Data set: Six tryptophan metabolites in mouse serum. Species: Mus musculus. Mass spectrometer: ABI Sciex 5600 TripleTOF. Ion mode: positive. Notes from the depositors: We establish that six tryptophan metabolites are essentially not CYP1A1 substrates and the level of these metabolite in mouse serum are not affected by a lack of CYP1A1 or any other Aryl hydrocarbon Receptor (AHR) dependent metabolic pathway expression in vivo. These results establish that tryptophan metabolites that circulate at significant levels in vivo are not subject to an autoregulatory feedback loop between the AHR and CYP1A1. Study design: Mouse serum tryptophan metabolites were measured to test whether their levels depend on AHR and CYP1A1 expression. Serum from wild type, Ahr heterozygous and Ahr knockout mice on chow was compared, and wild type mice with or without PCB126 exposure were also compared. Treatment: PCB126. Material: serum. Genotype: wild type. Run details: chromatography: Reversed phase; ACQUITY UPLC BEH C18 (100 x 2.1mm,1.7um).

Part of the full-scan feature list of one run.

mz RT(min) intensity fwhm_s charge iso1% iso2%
273.2539 11.84 4.2e2 14 - - -
145.9297 11.84 1.7e2 21 - - -
81.9372 11.84 1.5e2 33 - - -
389.2528 11.88 9.8e2 38 - - -
533.3269 11.88 5.1e2 21 - - -
371.1067 11.88 5.0e2 17 - - -
253.1441 11.88 4.7e2 17 - - -
128.9509 11.88 4.7e2 24 - - -
475.2867 11.88 4.2e2 45 - - -
455.3103 11.88 3.7e2 19 - - -
138.9753 11.88 3.6e2 21 - - -
337.2234 11.88 3.3e2 48 - - -
241.8838 11.88 3.0e2 19 - - -
623.3248 11.88 2.7e2 19 - - -
541.3960 11.88 2.6e2 36 - - -
159.9636 11.88 2.1e2 26 - - -
145.9541 11.88 2.0e2 26 - - -
442.3374 11.88 1.9e2 31 - - -
101.0596 11.88 1.9e2 31 - - -
142.9648 11.88 1.9e2 33 - - -
150.1277 11.88 1.7e2 21 - - -
114.9703 11.88 1.7e2 17 - - -
158.1540 11.92 1.5e3 10 - - -
371.2060 11.92 1.0e3 12 - - -
271.1169 11.92 3.0e2 52 - - -
267.1600 11.92 2.7e2 12 - - -
56.0113 11.92 1.4e2 24 - - -
61.0071 11.92 1.2e2 21 - - -
255.1597 12.00 1.3e3 17 - - -
207.1378 12.00 4.9e2 21 - - -
277.1416 12.04 1.1e3 14 - - -
339.1800 12.04 6.6e2 10 - - -
223.1696 12.04 3.3e2 24 - - -
384.2920 12.04 2.5e2 19 - - -
156.9662 12.04 1.4e2 12 - - -
69.9933 12.04 1.4e2 12 - - -
342.2651 12.08 1.4e3 7 - - -
311.1842 12.08 1.3e3 12 - - -
366.2630 12.08 6.2e2 7 - - -
225.1481 12.08 5.2e2 10 - - -
397.1882 12.08 4.4e2 21 - - -
511.3484 12.08 4.3e2 33 - - -
354.2453 12.08 4.3e2 21 - - -
490.3248 12.08 4.1e2 21 - - -
182.9616 12.08 3.0e2 38 - - -
415.2312 12.08 2.9e2 10 - - -
570.3865 12.08 2.7e2 14 - - -
247.1309 12.08 2.7e2 21 - - -
365.1945 12.08 2.4e2 24 - - -
61.0395 12.08 2.2e2 36 - - -
209.1548 12.08 2.2e2 17 - - -
55.0074 12.08 2.2e2 21 - - -
325.1991 12.08 1.6e2 17 - - -
239.1639 12.12 6.6e2 12 - - -
227.1649 12.16 1.7e3 14 - - -
221.1534 12.16 5.7e2 19 - - -
186.2216 12.20 1.9e3 7 - - -
272.1881 12.20 8.5e2 7 - - -
289.1422 12.20 7.0e2 10 - - -
415.3208 12.20 4.1e2 12 - - -
645.3018 12.20 3.8e2 17 - - -
471.2356 12.20 3.4e2 14 - - -
249.1482 12.20 3.4e2 24 - - -
578.4199 12.20 2.9e2 36 - - -
572.2963 12.20 2.8e2 21 - - -
84.9594 12.20 2.7e2 131 - - -
351.1776 12.20 2.2e2 10 - - -
534.3188 12.24 1.6e3 10 - - -
309.2278 12.24 7.7e2 19 - - -
344.1914 12.24 5.7e2 7 - - -
370.2312 12.24 4.3e2 12 - - -
583.4040 12.24 3.4e2 12 - - -
464.2871 12.24 2.7e2 14 - - -
184.9856 12.24 2.1e2 33 - - -
172.9771 12.24 2.0e2 36 - - -
243.8846 12.24 1.9e2 24 - - -
341.1921 12.24 1.9e2 24 - - -
269.2488 12.24 1.8e2 24 - - -
241.1809 12.24 1.7e2 12 - - -
473.3267 12.28 1.2e3 21 1 37 -
505.3351 12.28 8.8e2 24 - - -
455.3148 12.28 8.7e2 31 - - -
485.3279 12.28 8.4e2 14 1 37 -
437.3038 12.28 5.2e2 48 - - -
345.1478 12.28 3.4e2 21 - - -
307.1518 12.28 2.3e2 21 - - -
238.1514 12.28 2.2e2 24 - - -
550.3155 12.32 6.7e2 14 - - -
235.1688 12.32 5.8e2 24 - - -
753.1553 12.32 2.7e2 12 - - -
313.2016 12.36 1.8e3 7 - - -
401.2165 12.36 9.1e2 19 - - -
287.1494 12.36 9.0e2 7 - - -
113.0594 12.36 6.6e2 10 - - -
294.2049 12.36 6.0e2 17 - - -
476.3059 12.36 2.1e2 24 - - -
348.2006 12.40 2.1e3 12 1 28 -
457.3330 12.40 1.2e3 21 - - -
313.1634 12.40 8.1e2 83 - - -
149.0229 12.40 7.8e2 12 - - -
439.3211 12.40 7.0e2 36 - - -
451.1753 12.40 5.8e2 12 - - -
605.3103 12.40 4.4e2 36 - - -
227.0895 12.40 2.9e2 69 - - -
383.2048 12.40 2.7e2 29 - - -
531.2677 12.40 2.5e2 14 - - -
335.1830 12.40 2.0e2 31 - - -
213.1100 12.44 2.0e3 97 - - -
391.2846 12.44 1.7e3 14 1 40 21
215.1260 12.44 1.3e3 109 - - -
552.3306 12.44 1.2e3 17 - - -
285.1316 12.44 7.7e2 105 - - -
468.3215 12.44 7.7e2 12 - - -
253.1433 12.44 6.5e2 12 - - -
500.3802 12.44 6.0e2 19 - - -
498.3270 12.44 5.9e2 19 - - -
475.2913 12.44 5.7e2 12 - - -
443.3339 12.44 5.3e2 14 - - -
519.3205 12.44 5.2e2 19 - - -
279.1590 12.44 5.0e2 45 - - -
569.3890 12.44 4.9e2 45 - - -
547.3456 12.44 4.8e2 69 - - -
197.0787 12.44 4.5e2 78 - - -
269.1366 12.44 4.4e2 57 - - -
140.0680 12.44 4.3e2 74 - - -
377.2302 12.44 4.2e2 21 - - -
418.2503 12.44 3.3e2 17 - - -
110.0084 12.44 2.4e2 81 - - -
133.9292 12.44 2.3e2 36 - - -
480.2805 12.47 1.9e3 12 - - -
485.2364 12.47 1.7e3 14 - - -
266.1739 12.47 8.4e2 12 - - -
478.1974 12.47 8.3e2 17 - - -
412.2957 12.47 7.4e2 24 1 33 -
283.1890 12.47 4.1e2 33 - - -
533.3288 12.47 4.0e2 19 - - -
445.2783 12.47 3.8e2 83 - - -
230.2491 12.51 1.0e3 10 - - -
293.2008 12.51 4.8e2 21 - - -
536.3362 12.55 1.4e3 14 - - -
524.3076 12.55 6.2e2 17 - - -
299.1832 12.55 4.8e2 24 - - -
55.0078 12.55 2.8e2 38 - - -
373.2208 12.59 1.8e3 29 - - -
390.2510 12.59 1.5e3 12 - - -
538.3513 12.59 9.7e2 10 - - -
242.1759 12.59 8.8e2 10 - - -
299.1480 12.59 5.4e2 100 - - -
560.3326 12.59 5.1e2 14 - - -
337.2014 12.59 4.7e2 12 - - -
573.2993 12.59 4.3e2 19 - - -
253.1798 12.59 3.5e2 50 - - -
499.3336 12.59 3.1e2 21 - - -
179.1062 12.59 2.7e2 12 - - -
191.1283 12.59 2.4e2 21 - - -
757.3579 12.63 2.1e3 10 - - -
483.3114 12.63 1.3e3 14 - - -
458.3352 12.63 9.3e2 14 - - -
257.1364 12.63 8.6e2 143 - - -
199.0943 12.63 6.4e2 109 - - -
556.3009 12.63 5.7e2 31 - - -
341.1614 12.63 5.6e2 31 - - -
351.2402 12.63 5.6e2 12 - - -
281.1377 12.63 5.0e2 7 - - -
490.3141 12.63 4.7e2 24 - - -
525.3117 12.63 4.5e2 24 - - -
293.1738 12.63 4.3e2 45 - - -
503.3262 12.63 4.2e2 36 - - -
173.0786 12.63 3.8e2 55 - - -
555.2965 12.63 3.7e2 21 - - -
269.2471 12.63 3.6e2 14 - - -
475.3403 12.63 3.4e2 45 - - -
434.2391 12.63 2.9e2 21 - - -
605.3871 12.63 2.8e2 33 - - -
78.9989 12.63 2.4e2 62 - - -
56.0114 12.63 1.8e2 14 - - -
325.1995 12.67 1.5e3 10 - - -
285.2069 12.67 1.2e3 12 - - -
389.2517 12.67 1.0e3 93 - - -
281.1737 12.67 9.0e2 24 - - -
497.3270 12.67 8.6e2 33 - - -
501.3224 12.67 8.3e2 17 - - -
263.1639 12.67 5.8e2 24 - - -
323.1836 12.67 5.6e2 45 - - -
303.1574 12.67 5.1e2 12 - - -
413.2661 12.67 3.1e2 33 - - -
624.3234 12.67 2.1e2 24 - - -
358.2952 12.71 1.7e3 7 - - -
471.3475 12.71 1.4e3 17 1 31 -
461.2142 12.71 1.0e3 7 - - -
265.1799 12.71 7.7e2 48 - - -
453.3362 12.71 5.2e2 14 - - -
402.3457 12.71 2.5e2 21 - - -
583.2564 12.75 7.9e2 12 - - -
209.1178 12.75 6.6e2 7 - - -
408.3095 12.75 6.6e2 38 - - -
471.3126 12.75 4.7e2 50 - - -
415.3242 12.75 4.4e2 14 - - -
275.1637 12.75 4.2e2 52 - - -
345.2281 12.79 2.1e3 10 - - -
329.0074 12.79 1.6e3 7 - - -
311.1853 12.79 1.5e3 12 - - -
327.2165 12.79 9.9e2 12 - - -
305.1732 12.79 8.5e2 36 - - -
513.3419 12.79 6.3e2 24 - - -
209.1541 12.79 4.7e2 21 - - -
495.3102 12.79 4.1e2 26 - - -
382.2458 12.79 2.7e2 24 - - -
139.1115 12.79 2.5e2 50 - - -
267.1941 12.79 2.2e2 24 - - -
475.2860 12.83 1.2e3 33 - - -
563.3763 12.83 8.2e2 21 - - -
489.3119 12.83 7.8e2 57 - - -
558.4232 12.83 7.6e2 10 - - -
442.3371 12.83 5.8e2 45 - - -
827.5431 12.83 5.3e2 19 - - -
533.3591 12.83 4.8e2 14 - - -
429.2481 12.83 4.7e2 26 - - -
486.2430 12.83 4.4e2 33 - - -
243.8849 12.83 4.1e2 31 - - -
411.2771 12.83 3.8e2 17 - - -
582.3204 12.83 3.4e2 29 - - -
537.3360 12.83 3.3e2 36 - - -
279.1604 12.83 3.0e2 29 - - -
365.2317 12.83 2.6e2 14 - - -
193.1232 12.83 2.5e2 24 - - -
461.2743 12.87 1.1e3 14 - - -
447.2948 12.87 9.3e2 48 1 28 -
601.3344 12.87 5.3e2 50 - - -
223.1696 12.87 4.5e2 31 - - -
399.1915 12.87 3.1e2 36 - - -
247.1691 12.87 2.9e2 19 - - -
346.1690 12.91 1.8e3 14 - - -
301.1636 12.91 1.6e3 17 1 20 -
235.1674 12.91 6.1e2 55 - - -
433.3320 12.91 6.1e2 19 - - -
423.2351 12.91 2.8e2 19 - - -
199.1696 12.91 2.6e2 12 - - -
318.1914 12.95 1.5e3 12 - - -
387.2357 12.95 8.6e2 76 - - -
611.3147 12.95 6.2e2 12 - - -
481.2879 12.95 4.3e2 31 - - -
606.3191 12.95 4.3e2 21 - - -
441.2999 12.95 3.0e2 24 - - -
584.3345 12.99 1.8e3 24 - - -
469.3305 12.99 1.4e3 12 - - -
351.2159 12.99 1.2e3 40 - - -
426.3100 12.99 9.2e2 50 - - -
466.2942 12.99 8.7e2 24 - - -
532.3544 12.99 7.9e2 31 - - -
357.1943 12.99 6.8e2 45 - - -
388.2473 12.99 6.7e2 43 - - -
243.1207 12.99 6.2e2 93 - - -
396.2617 12.99 5.0e2 55 - - -
445.2405 12.99 4.7e2 24 - - -
374.2252 12.99 3.9e2 69 - - -
583.8831 12.99 3.4e2 10 - - -
486.3502 12.99 3.1e2 26 - - -
157.0836 12.99 2.9e2 78 - - -
249.1476 12.99 2.7e2 26 - - -
300.2896 13.03 2.1e3 7 - - -
315.1784 13.03 1.1e3 150 - - -
343.1746 13.03 7.6e2 93 - - -
327.1793 13.03 5.2e2 62 - - -
600.4371 13.03 5.1e2 33 - - -
323.2203 13.03 5.0e2 31 - - -
377.2311 13.03 5.0e2 29 - - -
233.1152 13.03 4.8e2 45 - - -
375.2146 13.03 4.6e2 36 - - -
528.3735 13.03 4.5e2 67 - - -
558.3211 13.03 3.7e2 24 - - -
145.9543 13.03 3.5e2 45 - - -
422.3272 13.07 2.0e3 7 - - -
256.2279 13.07 1.1e3 7 - - -
534.3228 13.07 7.3e2 24 - - -
409.2808 13.07 6.3e2 40 - - -
491.2961 13.07 5.3e2 36 - - -
225.1848 13.07 3.3e2 24 - - -
136.1119 13.07 2.7e2 59 - - -
638.3673 13.07 2.1e2 14 - - -
195.1374 13.11 5.1e2 24 - - -
459.2548 13.11 4.6e2 38 - - -
395.2652 13.11 4.3e2 24 - - -
150.1271 13.11 2.4e2 38 - - -
295.1176 13.15 1.6e3 7 - - -
227.0842 13.15 1.5e3 12 - - -
483.2496 13.15 1.1e3 17 - - -
293.2003 13.15 8.4e2 17 - - -
359.2046 13.15 7.5e2 93 - - -
267.1969 13.15 4.2e2 19 - - -
213.1848 13.15 3.3e2 12 - - -
279.2316 13.19 1.9e3 14 - - -
295.1895 13.19 1.1e3 17 - - -
369.2256 13.19 1.1e3 43 - - -
583.3244 13.19 8.9e2 69 - - -
474.2654 13.19 8.3e2 12 - - -
420.3065 13.19 7.8e2 14 - - -
527.2472 13.19 7.1e2 14 - - -
371.2366 13.19 7.1e2 7 - - -
586.3493 13.19 6.8e2 24 - - -
209.1903 13.19 5.7e2 19 - - -
510.3211 13.19 5.7e2 40 - - -
473.2681 13.19 4.7e2 19 - - -
217.1052 13.19 4.3e2 78 - - -
128.9602 13.19 4.3e2 52 - - -
526.3615 13.19 3.7e2 21 - - -
167.0706 13.23 2.0e3 10 - - -
351.2241 13.23 1.4e3 19 - - -
505.3299 13.23 1.2e3 38 - - -
470.3317 13.23 1.1e3 33 - - -
822.5569 13.23 7.5e2 31 - - -
453.3066 13.23 6.8e2 38 - - -
279.1950 13.23 5.7e2 24 - - -
329.1591 13.23 5.7e2 83 - - -
227.2012 13.23 4.4e2 19 - - -
371.1029 13.23 4.4e2 86 - - -
541.3937 13.23 3.9e2 19 - - -
325.2382 13.23 3.5e2 12 - - -
233.1531 13.23 3.2e2 10 - - -
124.9639 13.27 1.5e3 119 - - -
179.1428 13.27 8.1e2 17 - - -
533.3529 13.27 6.7e2 24 - - -
345.2085 13.27 5.8e2 24 - - -
289.2527 13.27 5.6e2 19 - - -
457.3333 13.31 1.0e3 21 - - -
514.2917 13.31 1.0e3 12 - - -
498.3258 13.31 9.3e2 14 - - -
363.1834 13.31 9.0e2 24 - - -
285.2043 13.31 8.1e2 19 - - -
646.4716 13.31 6.3e2 10 - - -
355.2473 13.31 5.4e2 31 - - -
690.5021 13.31 4.5e2 10 - - -
410.2794 13.31 4.3e2 40 - - -
354.2449 13.31 4.1e2 14 - - -
536.3355 13.35 2.1e3 12 - - -
509.2804 13.35 9.2e2 74 - - -
313.2374 13.35 6.2e2 50 - - -
542.3917 13.35 5.7e2 50 - - -
602.4471 13.35 5.2e2 12 - - -
236.1660 13.35 4.9e2 78 - - -
570.3882 13.35 4.5e2 19 - - -
181.1583 13.35 3.6e2 17 - - -
369.2622 13.35 3.4e2 12 - - -
513.3252 13.39 1.1e3 12 - - -
558.4218 13.39 9.8e2 14 - - -
467.3200 13.39 9.2e2 50 - - -
557.3489 13.39 8.2e2 10 - - -
307.1890 13.39 7.4e2 45 - - -
333.2057 13.39 7.3e2 19 - - -
559.3927 13.39 6.7e2 12 - - -
472.2759 13.39 6.3e2 12 - - -
361.2384 13.39 4.8e2 26 - - -
323.2206 13.39 4.2e2 10 - - -
182.9618 13.39 3.9e2 67 - - -
249.1844 13.43 1.2e3 24 - - -
442.3410 13.43 1.0e3 29 - - -
471.3399 13.43 9.4e2 19 - - -
329.1940 13.43 8.9e2 93 - - -
538.3499 13.43 7.9e2 12 - - -
515.3654 13.43 7.1e2 12 - - -
413.2645 13.43 5.7e2 14 - - -
445.3692 13.46 1.3e3 31 - - -
309.2270 13.46 8.5e2 69 - - -
309.2051 13.46 8.4e2 55 - - -
410.3248 13.46 7.8e2 19 - - -
722.4306 13.46 6.3e2 14 - - -
483.3530 13.46 5.3e2 14 - - -
353.2282 13.46 4.8e2 19 - - -
431.3182 13.46 4.5e2 14 - - -
806.5599 13.50 1.9e3 24 - - -
935.5329 13.50 1.0e3 19 - - -
427.3132 13.50 9.3e2 10 - - -
451.8041 13.50 6.0e2 17 - - -
580.2791 13.54 2.1e3 14 - - -
524.3107 13.54 1.7e3 14 - - -
632.2934 13.54 1.5e3 10 - - -
547.3455 13.54 9.4e2 17 - - -
124.0865 13.54 8.4e2 69 - - -
588.4120 13.54 7.6e2 14 - - -
664.2317 13.54 7.5e2 12 - - -
910.5337 13.54 6.3e2 14 - - -
480.3044 13.58 2.1e3 19 - - -
273.1677 13.58 1.4e3 135 - - -
339.3449 13.58 1.2e3 31 - - -
368.2664 13.58 1.2e3 19 - - -
367.3373 13.58 1.2e3 24 - - -
846.5497 13.58 1.0e3 21 - - -
271.1522 13.58 1.0e3 116 - - -
426.3048 13.58 6.5e2 10 - - -
566.4008 13.62 1.9e3 10 - - -
812.5506 13.62 1.7e3 31 - - -
425.3078 13.62 1.5e3 17 - - -
552.3043 13.62 1.5e3 12 - - -
704.5125 13.62 1.4e3 12 - - -
610.4244 13.62 1.3e3 14 - - -
126.9621 13.62 1.1e3 90 - - -
274.2736 13.62 8.3e2 17 - - -
98.9609 13.62 7.8e2 78 - - -
143.9586 13.62 7.7e2 74 - - -
547.2907 13.62 7.5e2 12 - - -
